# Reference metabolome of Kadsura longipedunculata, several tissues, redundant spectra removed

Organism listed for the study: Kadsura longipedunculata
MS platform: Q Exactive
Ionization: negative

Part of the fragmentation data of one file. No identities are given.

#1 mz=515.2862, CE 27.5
59.0125: 100; 71.0125: 10; 73.0282: 2; 85.0282: 4;
89.0232: 8; 101.0233: 7; 113.0233: 5; 119.0340: 4;
161.0448: 5; 179.0551: 2; 191.0556: 3; 455.2642: 8;
515.2802: 6

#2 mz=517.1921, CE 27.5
59.0125: 14; 71.0126: 14; 73.0281: 4; 85.0283: 3;
89.0231: 16; 99.0075: 2; 101.0231: 8; 113.0233: 2;
125.0234: 5; 131.0340: 13; 133.1013: 2; 135.0438: 3;
135.1170: 15; 149.0443: 7; 161.0966: 3; 173.0447: 3;
179.0340: 2; 179.1070: 100; 180.1101: 6; 191.0555: 12;
223.0970: 51; 224.0999: 5; 265.1072: 3; 355.0941: 3;
473.3130: 3; 517.1966: 3

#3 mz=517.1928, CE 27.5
59.0125: 14; 61.9870: 3; 71.0126: 7; 73.0282: 4;
85.0284: 3; 89.0233: 8; 96.9591: 3; 101.0233: 8;
113.0232: 2; 131.0339: 9; 135.0439: 2; 135.1169: 15;
149.0444: 4; 161.0961: 4; 179.1070: 100; 180.1103: 6;
191.0551: 7; 223.0972: 77; 224.1002: 5; 265.1083: 2;
473.3074: 2; 517.1919: 4

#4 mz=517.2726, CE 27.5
100.8879: 74; 142.9389: 80; 273.7374: 79; 333.9554: 100;
424.1353: 80

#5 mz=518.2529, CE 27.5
78.9578: 47; 96.9685: 6; 152.9950: 100; 171.0058: 4;
431.2205: 21; 432.2237: 2; 518.2529: 3

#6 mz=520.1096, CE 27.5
59.0126: 24; 69.8800: 6; 71.0126: 17; 85.0282: 7;
101.0233: 11; 121.0284: 6; 136.0157: 7; 151.0389: 6;
166.9978: 8; 193.0137: 7; 269.0824: 6; 281.0826: 11;
283.0980: 7; 293.0824: 6; 311.0924: 6; 314.1160: 9;
326.1161: 13; 327.1228: 7; 329.1398: 9; 341.1394: 10;
355.0337: 6; 356.0422: 10; 358.1374: 6; 488.1671: 9;
491.1926: 100; 502.0951: 8; 503.1924: 93; 520.1093: 20

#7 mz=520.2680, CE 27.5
78.9578: 46; 96.9684: 6; 152.9949: 100; 153.9983: 2;
171.0056: 4; 433.2359: 22; 434.2400: 3; 520.2672: 4

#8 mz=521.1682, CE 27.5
59.0125: 100; 60.0159: 6; 69.0333: 6; 71.0126: 66;
72.9917: 5; 73.0281: 10; 85.0282: 11; 89.0232: 70;
93.0334: 73; 97.0283: 9; 99.0076: 13; 101.0232: 17;
113.0234: 11; 115.0392: 6; 121.0285: 41; 125.0234: 37;
131.0341: 8; 137.0235: 67; 149.0446: 10; 167.1067: 5;
191.0555: 8; 197.0602: 9; 227.0710: 43; 233.0662: 28;
281.0685: 5; 293.0879: 23; 413.1087: 15; 461.2383: 7

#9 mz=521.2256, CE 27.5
59.0125: 82; 60.0158: 4; 61.9870: 2; 71.0125: 33;
73.0282: 5; 83.0127: 2; 85.0283: 7; 89.0232: 43;
97.0283: 3; 99.0075: 2; 101.0232: 20; 103.0387: 2;
113.0232: 7; 119.0341: 4; 125.0233: 15; 131.0340: 18;
143.0342: 3; 149.0446: 15; 161.0448: 2; 163.0600: 6;
167.1069: 100; 168.1102: 7; 191.0554: 8; 205.0711: 4;
293.0877: 16; 461.2424: 2

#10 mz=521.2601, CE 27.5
59.0125: 100; 61.9870: 5; 71.0126: 38; 72.9919: 9;
73.0282: 22; 83.0127: 4; 85.0282: 15; 87.0075: 7;
87.0441: 3; 89.0232: 36; 101.0232: 48; 103.0390: 16;
113.0233: 9; 115.0390: 5; 119.0340: 14; 125.0234: 5;
127.0394: 3; 131.0340: 12; 143.0342: 11; 145.0498: 4;
149.0444: 4; 163.0604: 59; 167.1069: 20; 179.0554: 3;
191.0553: 3; 205.0714: 22; 265.0915: 5; 461.2393: 15

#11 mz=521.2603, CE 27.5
59.0125: 100; 61.9870: 5; 71.0126: 44; 72.9919: 10;
73.0282: 21; 83.0126: 4; 85.0283: 12; 87.0075: 9;
87.0442: 3; 89.0232: 33; 101.0233: 48; 103.0389: 17;
113.0234: 11; 115.0390: 5; 119.0340: 11; 125.0234: 7;
131.0340: 13; 143.0342: 10; 145.0498: 5; 149.0444: 4;
163.0604: 57; 167.1068: 21; 179.0549: 4; 191.0559: 3;
205.0712: 22; 265.0927: 5; 293.0891: 2; 461.2393: 14

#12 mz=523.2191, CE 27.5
59.0126: 22; 71.0126: 20; 73.0282: 4; 83.0125: 3;
85.0283: 8; 88.9868: 4; 89.0232: 8; 96.9590: 9;
101.0233: 12; 109.0285: 5; 113.0235: 6; 119.0341: 3;
121.0285: 12; 122.0365: 11; 123.0451: 2; 135.0441: 3;
137.0235: 3; 147.0444: 8; 161.0599: 4; 165.0550: 25;
179.0706: 8; 313.1440: 3; 343.1553: 5; 346.1421: 10;
347.1480: 3; 361.1660: 87; 362.1694: 11; 523.2189: 100
